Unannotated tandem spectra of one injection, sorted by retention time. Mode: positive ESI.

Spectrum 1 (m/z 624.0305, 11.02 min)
331.9535 / 4 | 351.9607 / 7 | 393.9713 / 6 | 413.9771 / 6 | 415.9718 / 5 | 455.9846 / 5 | 475.9937 / 5 | 477.9886 / 7 | 540.0084 / 11 | 622.0300 / 100

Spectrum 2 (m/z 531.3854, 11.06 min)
262.9301 / 9 | 282.9003 / 9 | 297.8550 / 10 | 304.0732 / 9 | 314.8702 / 10 | 315.2340 / 6 | 317.1486 / 9 | 325.2235 / 7 | 327.8488 / 11 | 346.7958 / 9 | 355.1586 / 7 | 370.9173 / 8 | 390.2824 / 8 | 399.0835 / 9 | 399.1909 / 9 | 417.2199 / 11 | 420.2131 / 7 | 434.0037 / 9 | 462.8350 / 13 | 476.1350 / 7 | 513.3740 / 10 | 531.3855 / 100

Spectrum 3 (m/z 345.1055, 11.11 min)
101.9503 / 4 | 107.0834 / 6 | 132.9822 / 7 | 146.1042 / 4 | 146.9908 / 5 | 156.1376 / 23 | 159.9164 / 6 | 171.0387 / 3 | 190.8968 / 6 | 239.0899 / 5 | 264.2776 / 4 | 284.9695 / 6 | 286.2577 / 6 | 298.9209 / 7 | 303.7888 / 6 | 319.9655 / 5 | 343.1844 / 9 | 343.2096 / 6 | 343.2581 / 5 | 345.1040 / 100

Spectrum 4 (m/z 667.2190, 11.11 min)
137.0242 / 7 | 156.1405 / 18 | 157.1419 / 9 | 201.1613 / 7 | 309.2767 / 6 | 327.2330 / 7 | 345.1052 / 100 | 346.1093 / 32 | 346.2439 / 8 | 347.1147 / 15 | 365.2207 / 6 | 366.2513 / 7 | 366.9190 / 6 | 428.1405 / 6 | 530.2675 / 7 | 552.4468 / 6 | 565.7548 / 7 | 580.2753 / 7 | 609.2444 / 6 | 641.8250 / 6 | 648.1987 / 6 | 664.4528 / 6

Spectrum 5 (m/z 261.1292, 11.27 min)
107.9666 / 7 | 153.0209 / 5 | 167.0409 / 11 | 170.9606 / 22 | 179.9440 / 7 | 198.9094 / 10 | 202.0910 / 10 | 203.1363 / 17 | 214.0029 / 11 | 217.1001 / 8 | 227.8542 / 8 | 238.9421 / 9 | 243.1691 / 9 | 250.1486 / 13 | 261.1328 / 100

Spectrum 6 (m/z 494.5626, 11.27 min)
172.1205 / 9 | 266.1833 / 8 | 267.1551 / 9 | 268.3079 / 7 | 270.3169 / 7 | 288.9171 / 14 | 313.2090 / 10 | 318.8201 / 7 | 325.8339 / 13 | 327.2257 / 10 | 346.9477 / 10 | 370.8789 / 7 | 397.0544 / 11 | 409.0366 / 10 | 426.2809 / 7 | 427.8232 / 9 | 436.0251 / 10 | 452.2605 / 11 | 453.2471 / 7 | 491.9529 / 10 | 492.3105 / 8 | 494.5641 / 100

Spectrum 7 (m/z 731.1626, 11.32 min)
374.3033 / 27 | 375.3086 / 6 | 377.0777 / 100 | 378.0815 / 15 | 379.0716 / 13 | 417.2779 / 5 | 589.5534 / 7 | 727.5669 / 6 | 729.6094 / 4

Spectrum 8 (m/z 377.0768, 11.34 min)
136.9193 / 8 | 156.1386 / 10 | 159.9239 / 8 | 186.9848 / 6 | 198.9683 / 8 | 233.9326 / 8 | 239.8905 / 7 | 247.9406 / 10 | 275.8449 / 9 | 292.3030 / 7 | 294.8947 / 7 | 311.9528 / 7 | 313.1984 / 9 | 315.9552 / 9 | 317.1733 / 9 | 318.9053 / 8 | 322.0549 / 6 | 326.7830 / 9 | 346.2548 / 8 | 374.2985 / 16 | 375.3128 / 12 | 377.0790 / 100

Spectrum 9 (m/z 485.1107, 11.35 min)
173.0762 / 12 | 185.0711 / 9 | 188.8947 / 9 | 233.9052 / 10 | 248.9633 / 9 | 282.2813 / 10 | 313.2054 / 9 | 328.2099 / 9 | 332.9531 / 9 | 375.2689 / 9 | 401.3688 / 10 | 417.8624 / 9 | 438.8015 / 9 | 439.9111 / 13 | 441.8417 / 10 | 442.2936 / 12 | 443.6633 / 9 | 446.2325 / 9 | 446.3464 / 10 | 465.3000 / 9 | 482.3114 / 11 | 485.1131 / 100

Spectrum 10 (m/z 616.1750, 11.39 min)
185.9764 / 9 | 271.9614 / 9 | 325.2197 / 9 | 347.2515 / 11 | 375.9590 / 9 | 378.3399 / 9 | 388.2129 / 10 | 415.9644 / 10 | 444.1663 / 12 | 467.1175 / 8 | 483.7852 / 8 | 498.1464 / 13 | 499.1539 / 14 | 535.8359 / 14 | 550.2359 / 10 | 553.0171 / 9 | 554.1222 / 10 | 557.1588 / 54 | 558.1627 / 29 | 559.1504 / 10 | 565.0632 / 9 | 616.1758 / 100

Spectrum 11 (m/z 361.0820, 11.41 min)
101.9482 / 8 | 116.0540 / 20 | 136.1124 / 9 | 141.0131 / 10 | 158.9638 / 8 | 172.1139 / 100 | 173.1141 / 10 | 175.1178 / 9 | 184.0679 / 7 | 210.9220 / 11 | 220.9555 / 9 | 229.9317 / 8 | 242.8866 / 8 | 256.0438 / 13 | 258.9243 / 16 | 265.2359 / 9 | 285.2885 / 8 | 305.2541 / 11 | 314.0617 / 12 | 319.0082 / 8 | 338.6531 / 9 | 361.0865 / 15

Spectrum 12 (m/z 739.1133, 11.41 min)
116.0507 / 28 | 117.0506 / 5 | 172.1149 / 100 | 173.1169 / 11 | 366.1299 / 4 | 399.7355 / 5 | 399.7966 / 4 | 401.0222 / 44 | 402.0255 / 23 | 402.1186 / 6 | 403.0196 / 25 | 403.6725 / 4 | 404.0279 / 6 | 419.0393 / 8 | 421.0315 / 10 | 622.6985 / 5 | 633.9629 / 4 | 677.8522 / 4 | 735.4831 / 4 | 736.5876 / 5 | 739.1175 / 44

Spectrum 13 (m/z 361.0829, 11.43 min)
116.0517 / 34 | 139.1335 / 5 | 150.1247 / 6 | 172.1149 / 100 | 173.1127 / 10 | 174.1130 / 8 | 190.9049 / 5 | 264.2678 / 5 | 268.0764 / 5 | 279.2101 / 4 | 288.9408 / 4 | 308.9476 / 6 | 312.9589 / 6 | 328.1695 / 5 | 344.8526 / 4 | 358.3688 / 4 | 361.0825 / 16

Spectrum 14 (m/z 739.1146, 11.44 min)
116.0518 / 39 | 117.0549 / 15 | 172.1146 / 100 | 173.1192 / 15 | 174.1087 / 6 | 378.3207 / 5 | 401.0238 / 75 | 402.0208 / 15 | 403.0190 / 25 | 404.0274 / 15 | 405.0164 / 10 | 411.1282 / 4 | 419.0299 / 9 | 421.0283 / 11 | 422.0304 / 6 | 669.3401 / 4 | 715.0609 / 4 | 737.5406 / 4 | 739.1190 / 59

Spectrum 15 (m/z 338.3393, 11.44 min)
116.0523 / 28 | 117.0528 / 8 | 139.1124 / 4 | 171.9613 / 4 | 172.1143 / 100 | 173.1171 / 6 | 174.1106 / 10 | 222.0663 / 4 | 225.9684 / 5 | 276.9566 / 5 | 292.9056 / 4 | 317.1910 / 4 | 336.1670 / 6

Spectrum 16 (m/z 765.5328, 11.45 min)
184.0698 / 10 | 287.9605 / 16 | 294.8845 / 12 | 334.8441 / 14 | 341.3178 / 12 | 345.1853 / 14 | 396.9116 / 10 | 440.2158 / 18 | 455.3044 / 9 | 511.7742 / 10 | 522.7960 / 11 | 525.0829 / 9 | 529.2777 / 10 | 560.9834 / 14 | 605.1099 / 11 | 622.8179 / 10 | 630.9800 / 12 | 693.2609 / 9 | 716.7117 / 8 | 719.1273 / 10 | 763.6169 / 9 | 765.5337 / 100

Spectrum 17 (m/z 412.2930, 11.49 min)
124.9972 / 12 | 161.1317 / 15 | 162.9406 / 12 | 174.9888 / 12 | 175.0283 / 12 | 184.1031 / 12 | 185.0142 / 13 | 221.1360 / 14 | 328.3102 / 12 | 328.9632 / 12 | 332.3578 / 18 | 338.2176 / 12 | 339.2212 / 12 | 343.7928 / 11 | 359.2397 / 15 | 376.3185 / 100 | 377.3213 / 15 | 379.0023 / 14 | 389.0645 / 12 | 394.3583 / 13 | 406.3442 / 14 | 412.2968 / 37

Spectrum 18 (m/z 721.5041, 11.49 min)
172.1138 / 11 | 238.9667 / 11 | 279.8922 / 11 | 365.1216 / 13 | 374.3133 / 10 | 376.3122 / 10 | 378.8474 / 11 | 413.2657 / 14 | 438.7764 / 14 | 441.2896 / 10 | 456.3497 / 10 | 481.8481 / 12 | 516.9333 / 10 | 572.8441 / 12 | 579.5561 / 12 | 639.8900 / 14 | 644.0039 / 12 | 675.9987 / 11 | 677.1273 / 11 | 700.1215 / 10 | 718.4924 / 11 | 721.5037 / 100

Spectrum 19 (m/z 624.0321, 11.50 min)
393.9671 / 7 | 413.9757 / 6 | 475.9945 / 5 | 477.9920 / 5 | 540.0016 / 14 | 558.0170 / 5 | 622.0295 / 100

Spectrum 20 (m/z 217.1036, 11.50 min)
97.9925 / 13 | 105.0664 / 11 | 124.9550 / 10 | 135.9267 / 12 | 139.0021 / 14 | 165.0202 / 8 | 172.9152 / 6 | 174.9967 / 17 | 179.1093 / 13 | 186.1231 / 14 | 186.9277 / 13 | 194.0582 / 17 | 197.0165 / 11 | 200.8565 / 15 | 201.9665 / 13 | 204.9586 / 11 | 217.1035 / 100

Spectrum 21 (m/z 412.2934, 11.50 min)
125.1397 / 10 | 135.0002 / 11 | 135.0719 / 15 | 244.9226 / 10 | 282.2772 / 32 | 320.2075 / 11 | 330.3617 / 11 | 342.1931 / 9 | 342.8119 / 10 | 343.2432 / 10 | 371.3543 / 8 | 371.7725 / 11 | 376.3186 / 100 | 376.3723 / 8 | 377.3218 / 30 | 380.2898 / 12 | 387.1825 / 9 | 389.8146 / 10 | 397.0583 / 9 | 398.1417 / 7 | 410.2571 / 9 | 412.2957 / 33

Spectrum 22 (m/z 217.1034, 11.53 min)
151.9445 / 12 | 153.1342 / 7 | 173.0906 / 8 | 173.9715 / 6 | 174.9862 / 10 | 185.0765 / 3 | 186.9522 / 6 | 193.0089 / 4 | 198.0374 / 4 | 212.1088 / 6 | 217.1043 / 100

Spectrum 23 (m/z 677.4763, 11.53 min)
107.9687 / 11 | 184.8844 / 15 | 302.0325 / 17 | 309.1716 / 10 | 340.0172 / 10 | 359.2171 / 10 | 363.2645 / 13 | 369.7683 / 10 | 378.3169 / 10 | 427.3336 / 17 | 429.0838 / 11 | 430.7964 / 14 | 470.8243 / 11 | 494.8884 / 10 | 528.8475 / 12 | 574.1596 / 11 | 613.7325 / 12 | 616.1740 / 11 | 629.1668 / 13 | 642.4955 / 13 | 667.1434 / 10 | 677.4779 / 100

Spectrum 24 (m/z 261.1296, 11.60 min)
171.9299 / 7 | 179.9679 / 9 | 194.9435 / 7 | 203.1334 / 5 | 212.9269 / 8 | 219.9803 / 4 | 222.1790 / 9 | 236.9312 / 10 | 254.9654 / 10 | 261.1309 / 100

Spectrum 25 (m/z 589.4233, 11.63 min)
226.0882 / 8 | 232.9261 / 5 | 240.8718 / 6 | 249.1486 / 8 | 252.1482 / 11 | 270.2314 / 9 | 301.1823 / 9 | 314.8949 / 7 | 328.8911 / 7 | 351.8844 / 7 | 384.3252 / 8 | 421.8061 / 8 | 427.2307 / 6 | 427.3171 / 7 | 448.8008 / 5 | 464.9009 / 6 | 506.0187 / 7 | 527.1555 / 8 | 530.1298 / 5 | 538.8581 / 6 | 587.0594 / 6 | 589.4301 / 100

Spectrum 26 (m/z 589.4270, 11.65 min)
224.9139 / 10 | 257.1536 / 13 | 291.2155 / 8 | 299.2205 / 9 | 306.3160 / 12 | 309.3188 / 11 | 310.2997 / 9 | 310.9837 / 12 | 329.8810 / 13 | 331.2090 / 11 | 426.3307 / 13 | 426.8239 / 13 | 428.8286 / 10 | 472.8609 / 9 | 481.8312 / 12 | 506.1042 / 14 | 518.8452 / 8 | 527.2062 / 15 | 544.2124 / 8 | 571.7734 / 9 | 587.5374 / 8 | 589.4250 / 100

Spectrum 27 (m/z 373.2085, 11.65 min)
117.0723 / 7 | 149.0952 / 7 | 203.1791 / 7 | 213.1218 / 10 | 236.9775 / 9 | 254.9244 / 9 | 289.9365 / 8 | 292.8752 / 7 | 301.1342 / 10 | 303.2238 / 9 | 304.9312 / 13 | 308.1159 / 13 | 312.2449 / 8 | 325.1624 / 8 | 337.3292 / 13 | 339.2766 / 7 | 341.2406 / 8 | 353.7089 / 8 | 367.1937 / 9 | 371.1745 / 9 | 371.3470 / 10 | 373.2106 / 100

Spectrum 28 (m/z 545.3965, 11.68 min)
155.1579 / 10 | 184.0788 / 9 | 203.8916 / 7 | 240.9614 / 9 | 293.1748 / 7 | 331.2232 / 11 | 369.8449 / 8 | 376.8976 / 10 | 383.3504 / 7 | 392.8620 / 7 | 418.8720 / 10 | 422.2146 / 14 | 425.8045 / 9 | 451.8966 / 9 | 474.9401 / 10 | 479.2960 / 8 | 479.9410 / 7 | 507.3224 / 7 | 521.7365 / 11 | 524.3992 / 7 | 543.4648 / 7 | 545.4000 / 100

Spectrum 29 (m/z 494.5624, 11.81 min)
221.0829 / 5 | 227.9504 / 4 | 242.2827 / 9 | 243.2220 / 4 | 263.0883 / 5 | 270.3133 / 5 | 272.8946 / 5 | 343.1917 / 4 | 375.2497 / 5 | 393.2842 / 6 | 412.1742 / 5 | 412.9099 / 4 | 416.7689 / 5 | 444.5443 / 4 | 452.0871 / 4 | 453.8873 / 5 | 455.7463 / 7 | 469.3228 / 4 | 474.2335 / 4 | 474.3028 / 5 | 492.3360 / 5 | 494.5656 / 100

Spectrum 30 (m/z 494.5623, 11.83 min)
181.1580 / 4 | 189.1573 / 3 | 193.1277 / 4 | 252.1924 / 4 | 255.1402 / 5 | 270.3154 / 11 | 270.9254 / 3 | 288.9272 / 4 | 304.8752 / 4 | 305.0421 / 4 | 325.8123 / 4 | 333.9779 / 4 | 339.2871 / 4 | 363.1088 / 4 | 393.1893 / 3 | 395.2005 / 4 | 405.1735 / 4 | 425.8495 / 4 | 433.1954 / 3 | 491.3041 / 4 | 492.3210 / 7 | 494.5639 / 100

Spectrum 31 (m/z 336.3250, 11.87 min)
107.9707 / 66 | 119.0898 / 67 | 134.9955 / 60 | 137.1336 / 73 | 151.1481 / 48 | 158.9663 / 50 | 185.0060 / 62 | 187.9930 / 50 | 189.1600 / 59 | 191.1882 / 49 | 205.1976 / 54 | 211.2082 / 48 | 225.0448 / 60 | 230.0041 / 57 | 237.2161 / 76 | 247.1170 / 48 | 284.1098 / 54 | 299.1821 / 100 | 301.2873 / 55 | 310.8393 / 52 | 320.1894 / 62 | 333.9087 / 85

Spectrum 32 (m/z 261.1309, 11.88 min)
119.0877 / 6 | 159.1094 / 5 | 178.1098 / 13 | 202.9008 / 5 | 203.1362 / 5 | 222.0869 / 11 | 222.1848 / 8 | 241.0354 / 8 | 245.0159 / 9 | 248.1254 / 6 | 249.0479 / 5 | 261.1306 / 100

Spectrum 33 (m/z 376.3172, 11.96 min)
126.9877 / 14 | 136.0080 / 15 | 141.0085 / 16 | 175.9986 / 12 | 193.0531 / 15 | 202.0344 / 23 | 211.1534 / 14 | 214.0524 / 13 | 218.0264 / 14 | 233.0446 / 13 | 251.1348 / 13 | 328.3153 / 21 | 338.1738 / 14 | 345.2372 / 13 | 345.7662 / 17 | 347.2922 / 32 | 347.7999 / 17 | 356.2880 / 14 | 361.2607 / 14 | 366.7778 / 16 | 372.2716 / 13 | 376.3163 / 100

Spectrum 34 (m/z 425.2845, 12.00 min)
107.0834 / 6 | 147.1186 / 7 | 172.1414 / 6 | 175.1442 / 6 | 215.1865 / 6 | 220.9359 / 5 | 244.0513 / 7 | 280.8620 / 6 | 282.1509 / 7 | 286.0792 / 7 | 349.2685 / 8 | 350.3037 / 15 | 361.9380 / 5 | 371.2240 / 5 | 378.9830 / 5 | 379.8630 / 5 | 385.2035 / 6 | 387.7545 / 8 | 423.2813 / 11 | 423.3594 / 9 | 423.7800 / 8 | 425.2868 / 100

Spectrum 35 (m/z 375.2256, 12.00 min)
145.1027 / 13 | 153.0209 / 12 | 158.9614 / 9 | 194.0859 / 11 | 249.1172 / 9 | 271.9255 / 10 | 274.1156 / 7 | 283.1581 / 11 | 289.2487 / 15 | 290.1600 / 13 | 309.1996 / 9 | 316.1392 / 12 | 328.3246 / 9 | 329.3315 / 12 | 332.9677 / 9 | 334.3382 / 10 | 335.1574 / 11 | 347.3000 / 12 | 356.2960 / 9 | 369.2136 / 9 | 369.2595 / 9 | 375.2253 / 100

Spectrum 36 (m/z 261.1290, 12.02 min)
95.0479 / 11 | 157.0002 / 11 | 203.1459 / 15 | 203.9171 / 9 | 220.1864 / 3 | 221.1597 / 11 | 222.1820 / 8 | 237.9156 / 5 | 245.2248 / 8 | 259.0878 / 9 | 259.1775 / 5 | 259.2832 / 11 | 261.1301 / 100

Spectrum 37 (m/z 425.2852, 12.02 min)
135.0048 / 7 | 210.1424 / 10 | 214.9180 / 9 | 220.9348 / 9 | 229.1900 / 15 | 263.7957 / 9 | 267.2397 / 9 | 286.9753 / 10 | 313.2547 / 10 | 350.3083 / 10 | 364.1336 / 16 | 365.2586 / 8 | 377.1835 / 8 | 381.8866 / 10 | 383.2529 / 11 | 385.2855 / 15 | 389.6849 / 11 | 407.2513 / 8 | 422.3863 / 9 | 423.2967 / 14 | 423.3603 / 10 | 425.2869 / 100

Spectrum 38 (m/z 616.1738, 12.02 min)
109.1070 / 12 | 276.1524 / 13 | 286.9483 / 12 | 293.1236 / 12 | 328.3216 / 27 | 330.3182 / 11 | 395.1610 / 11 | 403.4288 / 11 | 441.3064 / 12 | 457.2344 / 14 | 490.1183 / 13 | 498.1444 / 10 | 554.1131 / 11 | 555.1724 / 13 | 557.1592 / 45 | 557.2516 / 10 | 558.1600 / 14 | 558.5068 / 10 | 571.1068 / 11 | 613.5352 / 12 | 614.1733 / 18 | 616.1782 / 100

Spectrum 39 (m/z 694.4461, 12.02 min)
184.0727 / 10 | 185.0725 / 13 | 200.9467 / 9 | 226.9508 / 10 | 244.9756 / 9 | 313.2970 / 10 | 327.8235 / 11 | 331.1905 / 8 | 350.2992 / 8 | 365.1388 / 30 | 366.1384 / 19 | 366.2723 / 13 | 370.2659 / 11 | 393.0591 / 14 | 458.3288 / 10 | 587.5367 / 8 | 610.1089 / 10 | 691.5599 / 9 | 692.4666 / 10 | 692.5659 / 14 | 692.8890 / 9 | 694.4438 / 100

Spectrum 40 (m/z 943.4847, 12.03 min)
238.9574 / 10 | 313.2195 / 12 | 350.3047 / 10 | 364.2495 / 26 | 390.8723 / 11 | 411.0879 / 10 | 423.8068 / 16 | 481.2848 / 11 | 482.9497 / 11 | 495.3355 / 14 | 517.1641 / 10 | 534.3538 / 11 | 575.8680 / 12 | 586.1964 / 11 | 614.1708 / 23 | 615.4789 / 11 | 616.1711 / 100 | 617.1785 / 47 | 618.1811 / 26 | 874.0657 / 14 | 908.5915 / 11 | 940.8414 / 12

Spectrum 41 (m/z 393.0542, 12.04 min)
116.0506 / 33 | 158.0143 / 13 | 172.1136 / 100 | 172.8864 / 13 | 173.1272 / 23 | 204.0833 / 17 | 238.9759 / 11 | 299.2029 / 10 | 305.2229 / 10 | 331.9552 / 15 | 339.9951 / 20 | 349.1940 / 17 | 350.2932 / 12 | 352.0747 / 9 | 352.1121 / 14 | 352.3184 / 10 | 355.2373 / 9 | 356.9461 / 9 | 359.0247 / 12 | 361.2681 / 11 | 377.2106 / 12 | 393.0520 / 59

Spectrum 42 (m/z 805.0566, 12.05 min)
116.0516 / 26 | 172.1156 / 100 | 173.1185 / 15 | 184.0725 / 10 | 364.9391 / 4 | 432.9941 / 60 | 434.0002 / 26 | 434.9950 / 56 | 435.9970 / 16 | 436.9901 / 7 | 471.1034 / 12 | 472.1059 / 16 | 473.1031 / 18 | 474.1142 / 6 | 478.3203 / 4 | 802.6866 / 5 | 805.0521 / 5

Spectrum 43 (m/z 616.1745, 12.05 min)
218.9543 / 15 | 270.9778 / 14 | 312.9836 / 12 | 328.3214 / 24 | 330.2751 / 12 | 338.9537 / 12 | 395.8814 / 14 | 414.9099 / 14 | 430.1646 / 11 | 431.8958 / 13 | 555.1735 / 28 | 556.2608 / 12 | 557.1603 / 43 | 558.1678 / 34 | 559.1512 / 12 | 573.6779 / 13 | 576.7327 / 12 | 603.4319 / 12 | 608.3454 / 14 | 613.4119 / 12 | 614.1935 / 15 | 616.1744 / 100

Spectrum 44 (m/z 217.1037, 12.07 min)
110.9776 / 11 | 128.9870 / 4 | 175.9854 / 7 | 186.1285 / 3 | 187.1373 / 9 | 188.0559 / 4 | 193.0061 / 5 | 215.1457 / 9 | 217.1029 / 100

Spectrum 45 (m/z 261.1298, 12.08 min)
107.0504 / 12 | 143.0863 / 7 | 149.0950 / 5 | 178.9655 / 8 | 219.1341 / 10 | 231.0827 / 7 | 259.2865 / 4 | 261.1299 / 100

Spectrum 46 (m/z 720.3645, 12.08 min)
116.0505 / 14 | 172.1142 / 34 | 174.1102 / 13 | 174.8967 / 15 | 184.0742 / 66 | 185.0769 / 32 | 204.0889 / 14 | 206.0827 / 15 | 281.1289 / 13 | 284.9560 / 17 | 350.2971 / 47 | 351.3027 / 14 | 365.8941 / 13 | 393.0564 / 100 | 393.1065 / 14 | 394.0578 / 29 | 395.0559 / 33 | 403.1811 / 13 | 577.5339 / 22 | 638.0588 / 13 | 650.3994 / 15 | 717.5858 / 13

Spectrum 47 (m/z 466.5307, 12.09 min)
134.9979 / 9 | 214.2563 / 8 | 242.2883 / 11 | 243.2840 / 12 | 284.9359 / 10 | 292.3031 / 11 | 298.9621 / 9 | 308.8847 / 10 | 313.2090 / 12 | 325.2917 / 8 | 329.1799 / 12 | 359.0700 / 11 | 384.3525 / 8 | 386.0399 / 9 | 404.1968 / 10 | 408.8515 / 11 | 418.2572 / 9 | 450.1426 / 11 | 461.3376 / 9 | 464.3004 / 11 | 464.3905 / 10 | 466.5326 / 100

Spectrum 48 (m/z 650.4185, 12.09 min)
134.9979 / 9 | 137.1290 / 7 | 150.1296 / 9 | 150.9770 / 7 | 172.1180 / 7 | 329.1402 / 6 | 337.2814 / 6 | 343.2290 / 7 | 351.2650 / 8 | 364.2818 / 8 | 422.9510 / 7 | 490.2594 / 6 | 510.9104 / 7 | 516.9199 / 7 | 530.8312 / 6 | 548.8320 / 7 | 556.7821 / 6 | 566.8625 / 7 | 606.8788 / 8 | 610.9844 / 6 | 648.8016 / 6 | 650.4227 / 100

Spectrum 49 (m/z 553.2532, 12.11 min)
90.9809 / 6 | 226.9569 / 7 | 259.0911 / 6 | 264.2659 / 11 | 269.0941 / 7 | 282.2814 / 9 | 298.3568 / 7 | 347.1146 / 6 | 389.1784 / 6 | 405.1777 / 7 | 419.1769 / 13 | 419.2713 / 6 | 420.1893 / 6 | 445.2998 / 6 | 464.3305 / 8 | 518.4987 / 9 | 524.1486 / 7 | 550.3338 / 7 | 550.6349 / 25 | 551.3770 / 8 | 551.6325 / 9 | 553.2556 / 100

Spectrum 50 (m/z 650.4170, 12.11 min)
109.1008 / 11 | 135.0002 / 21 | 219.9037 / 9 | 245.8392 / 9 | 265.2718 / 9 | 282.2817 / 11 | 301.2272 / 12 | 323.8217 / 9 | 333.2038 / 10 | 372.0643 / 9 | 515.3646 / 10 | 524.4904 / 8 | 545.4291 / 9 | 597.4435 / 10 | 602.7821 / 11 | 620.8331 / 10 | 647.4733 / 18 | 648.1691 / 9 | 648.2543 / 10 | 648.3942 / 9 | 648.4590 / 9 | 650.4233 / 100

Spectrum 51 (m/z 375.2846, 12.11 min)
165.1557 / 7 | 184.1059 / 8 | 184.8844 / 10 | 193.1195 / 10 | 197.9646 / 12 | 206.0742 / 11 | 237.1060 / 8 | 282.1109 / 10 | 290.8894 / 8 | 308.9862 / 10 | 317.0919 / 10 | 326.1861 / 16 | 331.8320 / 14 | 331.9263 / 11 | 335.2486 / 9 | 351.2463 / 14 | 369.3552 / 8 | 372.3638 / 6 | 373.2592 / 8 | 373.3707 / 8 | 375.2868 / 100

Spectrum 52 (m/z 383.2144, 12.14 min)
103.9616 / 5 | 116.0517 / 23 | 145.1027 / 5 | 156.1387 / 6 | 172.1161 / 77 | 173.1260 / 11 | 203.1846 / 7 | 246.9358 / 7 | 247.1360 / 7 | 260.1846 / 5 | 267.0121 / 6 | 283.2520 / 6 | 315.9200 / 9 | 320.9915 / 8 | 321.0165 / 8 | 323.2919 / 7 | 340.2779 / 6 | 355.9580 / 7 | 358.8702 / 5 | 381.1404 / 6 | 381.2687 / 7 | 383.2137 / 100

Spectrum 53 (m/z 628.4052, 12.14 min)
184.0789 / 10 | 237.0938 / 10 | 314.0232 / 11 | 319.1756 / 11 | 339.2855 / 20 | 341.1926 / 11 | 353.9146 / 15 | 361.2305 / 12 | 399.2705 / 10 | 405.8551 / 10 | 416.2165 / 11 | 525.8907 / 11 | 528.6692 / 14 | 536.8274 / 16 | 560.2910 / 10 | 563.4517 / 14 | 583.8332 / 12 | 588.3091 / 14 | 601.1464 / 11 | 625.9310 / 11 | 626.1791 / 10 | 628.4048 / 100

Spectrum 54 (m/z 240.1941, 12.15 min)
133.0281 / 12 | 142.1547 / 13 | 157.0028 / 10 | 159.0694 / 10 | 161.0762 / 12 | 172.1180 / 11 | 173.0775 / 11 | 178.1279 / 14 | 178.9895 / 10 | 180.1764 / 15 | 187.1319 / 12 | 193.9086 / 10 | 196.0930 / 12 | 196.1398 / 12 | 196.9774 / 8 | 197.1171 / 11 | 205.1439 / 13 | 209.0994 / 18 | 216.1687 / 17 | 222.1940 / 8 | 238.2044 / 7 | 240.1949 / 100

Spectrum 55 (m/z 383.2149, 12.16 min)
116.0523 / 28 | 156.1386 / 5 | 172.1155 / 100 | 173.1178 / 24 | 174.1112 / 6 | 383.2145 / 94

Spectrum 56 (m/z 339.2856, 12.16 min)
135.0071 / 5 | 201.0116 / 4 | 226.2228 / 5 | 247.1201 / 10 | 248.8753 / 4 | 248.9663 / 3 | 270.9778 / 4 | 285.1205 / 4 | 298.9240 / 5 | 318.2480 / 3 | 337.0962 / 5 | 337.2630 / 6 | 339.2858 / 100

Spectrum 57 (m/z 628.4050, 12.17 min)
120.9913 / 12 | 135.0024 / 12 | 173.0748 / 12 | 226.9507 / 16 | 298.9206 / 12 | 309.2169 / 13 | 324.8609 / 13 | 325.1695 / 11 | 339.2285 / 11 | 339.2874 / 100 | 340.2909 / 28 | 341.2448 / 12 | 402.3262 / 12 | 425.0941 / 17 | 427.8519 / 13 | 495.3487 / 13 | 582.2997 / 11 | 598.3872 / 12 | 625.0320 / 12 | 625.5226 / 13 | 626.3093 / 13 | 626.4338 / 15

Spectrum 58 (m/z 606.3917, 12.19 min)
137.0543 / 12 | 241.1898 / 12 | 253.1698 / 13 | 260.9393 / 12 | 261.2609 / 11 | 286.3146 / 13 | 288.9101 / 11 | 317.8859 / 13 | 323.2594 / 15 | 337.1897 / 17 | 339.2723 / 12 | 340.2995 / 14 | 361.7258 / 16 | 370.9247 / 12 | 408.8391 / 11 | 491.2421 / 16 | 491.8819 / 12 | 543.1627 / 16 | 549.6804 / 11 | 603.4418 / 35 | 604.5212 / 28 | 606.3969 / 100

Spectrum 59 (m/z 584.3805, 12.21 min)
107.9666 / 7 | 199.1255 / 9 | 226.9477 / 14 | 272.0764 / 7 | 283.0642 / 9 | 351.0820 / 7 | 351.3170 / 8 | 356.9159 / 13 | 366.1300 / 7 | 369.2899 / 7 | 379.2773 / 8 | 379.9288 / 6 | 423.9623 / 7 | 428.8322 / 8 | 448.8469 / 8 | 490.1841 / 7 | 497.7878 / 7 | 522.5047 / 7 | 539.3245 / 8 | 542.1661 / 6 | 567.4976 / 7 | 584.3784 / 100

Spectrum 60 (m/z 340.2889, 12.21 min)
107.9625 / 24 | 110.0612 / 19 | 191.2075 / 10 | 226.9567 / 11 | 241.1374 / 15 | 249.0542 / 26 | 271.1154 / 16 | 297.2232 / 19 | 318.9514 / 19 | 335.2593 / 11 | 337.2592 / 14 | 338.1076 / 39 | 338.2569 / 21 | 338.2907 / 18 | 338.3405 / 21 | 340.2903 / 100

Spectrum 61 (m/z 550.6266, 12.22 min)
144.0760 / 11 | 183.0918 / 8 | 191.9926 / 8 | 254.1461 / 9 | 257.0575 / 8 | 264.2647 / 11 | 268.0049 / 11 | 268.0405 / 10 | 286.0420 / 8 | 298.3481 / 9 | 299.3715 / 13 | 336.3571 / 9 | 348.0331 / 13 | 439.2391 / 9 | 439.7439 / 9 | 465.9913 / 11 | 495.5701 / 9 | 501.8275 / 10 | 507.0845 / 10 | 521.8453 / 8 | 536.4996 / 11 | 550.6319 / 100

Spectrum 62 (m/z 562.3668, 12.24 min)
135.0001 / 11 | 164.0041 / 11 | 189.1381 / 13 | 196.1709 / 15 | 224.8330 / 10 | 244.2160 / 10 | 278.1833 / 11 | 285.8906 / 10 | 295.9688 / 10 | 373.8705 / 13 | 375.2301 / 13 | 439.2433 / 15 | 507.3983 / 16 | 537.6343 / 12 | 542.5230 / 10 | 544.0956 / 11 | 559.4123 / 18 | 559.8889 / 13 | 560.1257 / 12 | 560.3141 / 11 | 560.4229 / 38 | 562.3673 / 100

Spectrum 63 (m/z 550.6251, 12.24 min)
145.9934 / 11 | 163.0421 / 10 | 184.8870 / 9 | 188.1049 / 13 | 210.1163 / 14 | 235.0845 / 10 | 242.8432 / 13 | 271.2435 / 10 | 298.3502 / 10 | 344.1285 / 9 | 345.8622 / 12 | 368.2160 / 11 | 399.2065 / 12 | 419.2180 / 10 | 444.3090 / 10 | 448.2863 / 10 | 457.2428 / 11 | 493.9897 / 10 | 508.2953 / 12 | 521.7725 / 10 | 536.4990 / 10 | 550.6279 / 100

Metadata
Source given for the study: mixed oral bacterial isolates
MS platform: maXis
Preparation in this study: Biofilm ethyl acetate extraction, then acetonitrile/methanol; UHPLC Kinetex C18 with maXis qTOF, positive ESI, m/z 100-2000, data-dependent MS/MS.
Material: biofilm extract
Project: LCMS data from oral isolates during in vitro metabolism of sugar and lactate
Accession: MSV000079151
